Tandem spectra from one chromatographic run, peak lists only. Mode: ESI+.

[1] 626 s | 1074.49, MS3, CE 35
993.482(999)
912.642(453)
588.296(384)
579.458(218)
851.242(184)
833.607(183)
1056.906(174)
903.273(165)
995.528(147)
669.265(90)
750.123(80)
507.372(76)
773.432(63)
509.235(63)

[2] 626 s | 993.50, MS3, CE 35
912.252(999)
750.325(812)
660.471(553)
831.276(540)
741.252(326)
903.425(300)
669.515(224)
833.099(172)
417.166(143)
822.367(142)
498.246(139)
851.393(98)
579.041(80)
731.141(75)
588.380(62)
407.056(46)
787.264(35)
426.223(29)

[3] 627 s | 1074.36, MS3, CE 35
993.449(999)
912.397(629)
831.354(452)
669.109(411)
822.070(406)
1056.302(362)
498.099(331)
588.328(305)
579.240(268)
1014.436(242)
833.255(211)
563.956(191)
750.424(189)
407.252(154)
426.228(140)
995.338(138)
689.423(96)
355.264(78)

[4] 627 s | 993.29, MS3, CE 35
912.441(999)
831.398(703)
750.455(457)
579.398(437)
903.333(290)
588.415(220)
741.223(207)
671.350(62)
558.506(60)
914.298(58)
832.912(52)
944.744(30)

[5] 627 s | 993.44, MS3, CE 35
912.417(999)
588.325(860)
831.227(777)
669.374(418)
750.038(416)
507.377(396)
671.358(194)
417.312(163)
822.235(142)
903.551(137)
588.938(135)
742.025(132)
579.229(124)
689.122(106)
761.279(75)
713.416(52)
894.476(52)
751.040(46)

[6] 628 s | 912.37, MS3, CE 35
831.419(999)
741.472(342)
750.559(230)
507.189(213)
660.294(179)
498.231(154)
579.292(154)
832.059(142)
426.482(128)
833.573(120)
598.781(58)
850.959(58)
336.267(52)
815.229(49)
588.169(32)
325.288(32)
689.135(30)
509.208(25)

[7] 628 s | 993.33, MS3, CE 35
831.395(999)
912.454(693)
669.461(502)
660.477(425)
750.205(408)
345.097(363)
689.355(258)
741.301(173)
329.035(45)

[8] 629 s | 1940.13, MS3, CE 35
1889.342(999)
1916.584(485)
1855.337(246)
1845.223(205)
1665.363(141)
1887.887(121)
1924.504(110)
1914.969(105)
1833.001(84)
1814.502(77)
1862.824(77)
1876.883(67)
1901.947(65)
1933.341(58)
1894.979(52)
1723.502(44)
1854.189(33)
1919.732(31)

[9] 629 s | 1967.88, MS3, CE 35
1892.168(999)
1880.502(920)
1898.965(859)
1874.068(841)
1950.347(774)
1945.152(761)
1899.939(317)
1929.314(279)
1918.786(265)
1939.232(263)
1959.397(262)
1861.562(193)
1925.403(166)
1931.937(163)
1904.109(118)
1916.768(112)
1867.065(111)
1956.641(97)

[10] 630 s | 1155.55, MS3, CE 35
993.313(999)
741.397(679)
831.514(578)
984.199(489)
579.232(393)
801.321(318)
750.149(289)
822.498(268)
588.171(256)
417.221(241)
912.551(195)
408.711(98)
1013.125(51)
995.453(36)

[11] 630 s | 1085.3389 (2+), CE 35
1004.513(999)
923.499(401)
995.349(124)
914.537(122)
842.521(101)
833.371(80)
996.066(47)
1499.557(41)
671.267(39)
1337.441(38)
1661.590(34)
1481.436(32)
1175.432(29)
1319.420(29)
509.243(28)
1055.463(27)
1643.543(27)
1157.451(25)

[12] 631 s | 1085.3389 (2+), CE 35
1004.626(999)
923.593(360)
1963.943(128)
996.124(96)
995.451(89)
1991.463(87)
1005.431(80)
914.433(72)
842.545(70)
833.380(67)
915.039(46)
924.524(36)
1157.499(33)
671.363(31)
1481.496(30)
1175.421(28)
1661.535(28)
1337.427(27)

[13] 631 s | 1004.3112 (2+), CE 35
923.554(999)
842.514(364)
914.578(150)
833.327(134)
761.522(66)
1337.496(47)
1499.546(43)
671.377(40)
1157.452(35)
1959.939(33)
509.323(32)
851.357(29)
834.164(29)
1175.376(26)
1661.585(26)
1481.415(25)
1319.475(24)
347.137(24)

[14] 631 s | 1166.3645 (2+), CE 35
1085.529(999)
1004.403(422)
1892.774(162)
1076.679(155)
995.498(154)
1984.583(115)
1136.743(91)
923.454(74)
833.369(49)
1005.064(44)
1481.514(41)
914.418(39)
1823.605(34)
1499.524(34)
1337.408(33)
671.297(32)
1661.511(28)
1013.458(26)

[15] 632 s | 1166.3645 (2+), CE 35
1085.594(999)
1004.635(458)
995.541(165)
1076.618(144)
923.598(123)
1086.479(66)
1920.603(48)
833.318(44)
1136.720(41)
914.400(31)
1661.412(31)
1950.744(30)
915.012(28)
671.291(25)
1337.461(22)
1499.539(22)
1987.657(22)
509.264(22)

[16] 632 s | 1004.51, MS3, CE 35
923.521(999)
842.498(324)
833.350(121)
761.536(111)
914.476(69)
752.532(60)
671.233(36)
974.654(29)
509.196(28)
834.100(21)

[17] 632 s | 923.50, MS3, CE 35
842.410(999)
761.358(383)
843.039(261)
833.299(144)
833.992(134)
752.375(115)
762.013(112)
671.387(81)
680.543(41)
753.094(40)
509.366(38)
527.418(36)
672.257(25)
893.822(23)

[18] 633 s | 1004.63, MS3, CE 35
923.555(999)
842.592(317)
833.323(95)
914.348(82)
834.039(53)
671.409(36)
915.069(35)
509.274(32)
851.414(31)
761.255(30)
752.491(29)

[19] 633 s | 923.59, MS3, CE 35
842.529(999)
761.542(254)
833.484(154)
752.539(78)
893.384(34)
671.302(33)
672.255(30)
509.356(25)
762.355(24)
851.414(22)

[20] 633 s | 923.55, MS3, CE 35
842.351(999)
842.959(331)
833.437(261)
761.327(255)
752.384(123)
671.366(85)
680.405(83)
761.994(81)
509.355(33)
347.172(27)
893.518(25)
753.042(23)
797.492(21)

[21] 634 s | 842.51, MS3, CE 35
761.562(999)
680.433(212)
752.447(161)
671.462(103)
599.422(47)
347.201(39)
797.699(32)
509.343(31)
716.854(20)

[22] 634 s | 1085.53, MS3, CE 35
1004.554(999)
923.557(501)
995.395(131)
842.459(118)
833.499(99)
914.482(74)
1055.949(42)
851.328(34)
996.056(25)
671.135(22)

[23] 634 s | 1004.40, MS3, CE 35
923.545(999)
842.463(570)
914.428(104)
833.441(98)
761.389(86)
509.155(72)
671.385(68)
995.379(57)
915.033(53)
974.713(44)
752.705(33)
689.323(21)

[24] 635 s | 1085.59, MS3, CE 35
1004.606(999)
923.588(582)
995.443(107)
914.578(92)
842.376(83)
996.106(79)
833.391(71)
752.486(36)
842.979(31)
689.509(28)

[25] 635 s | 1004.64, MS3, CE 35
923.544(999)
842.478(631)
914.461(170)
833.470(69)
671.315(59)
924.507(50)
975.365(46)
893.490(40)
995.621(33)
672.172(33)
851.386(31)
509.303(29)
347.242(27)
797.317(26)
762.399(23)
761.307(22)
834.535(21)
974.600(20)

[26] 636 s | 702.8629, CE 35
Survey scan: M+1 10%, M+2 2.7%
566.720(999)
430.911(510)
634.640(386)
498.708(155)
362.783(62)

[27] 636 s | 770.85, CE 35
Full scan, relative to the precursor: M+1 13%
634.664(999)
702.668(798)
566.837(286)
498.742(284)
430.839(114)
362.924(23)

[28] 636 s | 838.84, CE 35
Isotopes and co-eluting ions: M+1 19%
702.713(999)
770.588(419)
566.740(206)
634.722(136)
430.850(98)
498.911(46)

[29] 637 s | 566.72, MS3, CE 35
430.777(999)
498.745(101)
362.762(86)

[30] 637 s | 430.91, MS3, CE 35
362.844(999)
294.751(89)
226.928(85)

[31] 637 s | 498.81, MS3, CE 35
430.819(999)
362.743(534)
226.943(92)

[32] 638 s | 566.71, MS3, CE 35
430.904(999)
362.780(104)
498.765(81)
226.896(26)

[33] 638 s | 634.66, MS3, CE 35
498.808(999)
430.887(380)
566.821(379)
362.783(151)

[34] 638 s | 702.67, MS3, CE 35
566.810(999)
430.851(455)
634.840(253)
498.789(82)
634.227(60)
362.845(31)

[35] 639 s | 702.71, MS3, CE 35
566.796(999)
430.826(440)
634.798(381)
498.787(127)
362.948(59)

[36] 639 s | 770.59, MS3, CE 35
634.861(999)
702.769(562)
566.918(369)
498.875(210)
430.968(122)
362.676(53)

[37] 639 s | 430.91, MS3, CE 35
362.772(999)
294.753(141)
226.971(94)

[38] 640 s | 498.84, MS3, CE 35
430.836(999)
362.811(515)
226.899(50)

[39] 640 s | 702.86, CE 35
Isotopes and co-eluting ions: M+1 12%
566.785(999)
430.816(538)
634.662(363)
498.738(130)
362.838(51)

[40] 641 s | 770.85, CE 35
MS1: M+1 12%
634.681(999)
702.665(756)
498.712(261)
566.685(252)
430.908(132)
362.933(22)

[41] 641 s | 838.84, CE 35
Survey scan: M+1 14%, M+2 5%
702.676(999)
770.648(479)
566.853(244)
634.704(191)
430.882(100)
498.837(35)
804.818(21)

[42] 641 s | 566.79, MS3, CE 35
430.788(999)
498.861(109)
362.742(73)

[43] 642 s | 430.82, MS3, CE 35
362.809(999)
294.740(128)
226.929(99)

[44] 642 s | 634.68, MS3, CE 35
498.788(999)
566.814(304)
430.841(279)
362.832(126)
227.022(29)

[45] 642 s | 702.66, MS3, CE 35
566.848(999)
430.825(570)
634.731(362)
498.798(165)
362.740(35)

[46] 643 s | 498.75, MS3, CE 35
430.781(999)
362.751(567)
226.980(77)

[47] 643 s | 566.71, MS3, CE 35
430.789(999)
498.904(91)
362.769(77)

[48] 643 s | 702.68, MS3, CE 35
566.827(999)
430.824(699)
634.752(386)
498.814(187)
362.699(80)
566.150(48)
226.819(21)

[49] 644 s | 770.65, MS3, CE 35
634.615(999)
702.619(639)
498.882(292)
566.753(220)
430.603(72)
362.808(59)
267.012(30)

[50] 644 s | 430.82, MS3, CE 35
362.718(999)
294.808(130)
226.880(116)

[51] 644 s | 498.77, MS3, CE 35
430.830(999)
362.832(429)
226.884(36)

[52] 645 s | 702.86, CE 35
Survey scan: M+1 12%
566.761(999)
430.811(505)
634.697(409)
498.748(137)
362.831(51)

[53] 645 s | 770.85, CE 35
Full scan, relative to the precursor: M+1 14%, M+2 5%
634.655(999)
702.634(870)
498.797(375)
566.786(318)
430.826(139)
362.844(35)

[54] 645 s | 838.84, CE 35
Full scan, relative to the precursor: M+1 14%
702.647(999)
770.674(480)
566.773(255)
634.696(160)
430.849(115)
498.666(30)
804.827(28)

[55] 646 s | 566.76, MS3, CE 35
430.796(999)
498.758(118)
362.834(85)

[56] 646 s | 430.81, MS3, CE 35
362.822(999)
294.703(143)
226.984(119)

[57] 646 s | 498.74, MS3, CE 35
430.841(999)
362.787(530)
227.003(85)

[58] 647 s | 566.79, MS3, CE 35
430.844(999)
498.755(104)
362.871(73)

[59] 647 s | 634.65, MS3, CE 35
498.803(999)
430.898(338)
566.707(306)
362.821(58)

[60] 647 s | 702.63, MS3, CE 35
566.732(999)
430.828(533)
634.657(360)
498.694(113)
362.594(88)

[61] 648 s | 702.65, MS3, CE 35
566.806(999)
430.862(552)
634.682(427)
498.768(218)
362.938(39)
226.767(22)

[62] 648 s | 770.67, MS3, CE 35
634.768(999)
702.635(753)
498.832(266)
566.699(234)
362.601(57)
430.747(38)

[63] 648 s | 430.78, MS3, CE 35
362.750(999)
294.810(123)
226.977(114)

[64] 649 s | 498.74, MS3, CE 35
430.819(999)
362.762(700)
226.870(131)

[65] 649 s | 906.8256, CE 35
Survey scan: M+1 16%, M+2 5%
770.591(999)
838.611(450)
702.739(360)
634.744(322)
566.755(64)
498.812(53)
430.795(39)
872.652(21)

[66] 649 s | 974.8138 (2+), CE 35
838.720(999)
702.646(402)
906.452(350)
770.720(220)
1949.420(215)
940.674(199)
566.766(140)
1948.079(125)
1945.965(112)
872.849(112)
1815.021(94)
634.834(90)
1931.771(85)
1932.664(80)
1660.687(73)
1927.546(60)
1941.473(54)
1246.609(49)

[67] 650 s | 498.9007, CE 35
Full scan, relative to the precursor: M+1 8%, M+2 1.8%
430.881(999)
362.761(578)
226.934(74)

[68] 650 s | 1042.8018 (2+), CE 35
1996.841(999)
1974.252(676)
1998.534(560)
1906.619(463)
906.657(434)
770.611(405)
1988.738(404)
1900.381(325)
1968.134(298)
1952.019(278)
1936.079(261)
838.683(240)
974.708(214)
1904.586(200)
1949.625(185)
1993.183(182)
1853.402(135)
1908.498(134)

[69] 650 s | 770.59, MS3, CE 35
634.760(999)
702.756(734)
498.750(247)
566.735(225)
431.036(68)
362.953(62)

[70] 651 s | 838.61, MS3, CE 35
702.675(999)
770.539(386)
566.653(328)
634.625(167)
430.989(55)
363.179(33)
543.590(24)

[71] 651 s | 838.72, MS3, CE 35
702.740(999)
770.568(793)
566.479(396)
634.582(205)
496.923(183)
498.936(167)
358.376(74)
431.024(70)
574.605(65)
559.890(55)

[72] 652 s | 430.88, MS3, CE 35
362.767(999)
294.743(108)
226.933(100)

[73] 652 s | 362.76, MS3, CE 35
226.854(999)
158.901(26)

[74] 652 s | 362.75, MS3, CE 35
226.855(999)
158.903(23)

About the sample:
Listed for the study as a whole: food metagenome, blank sample
MS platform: LTQ-FT (Thermo Fisher Scientific)
Sample: organism: food metagenome; food: Bread
Project: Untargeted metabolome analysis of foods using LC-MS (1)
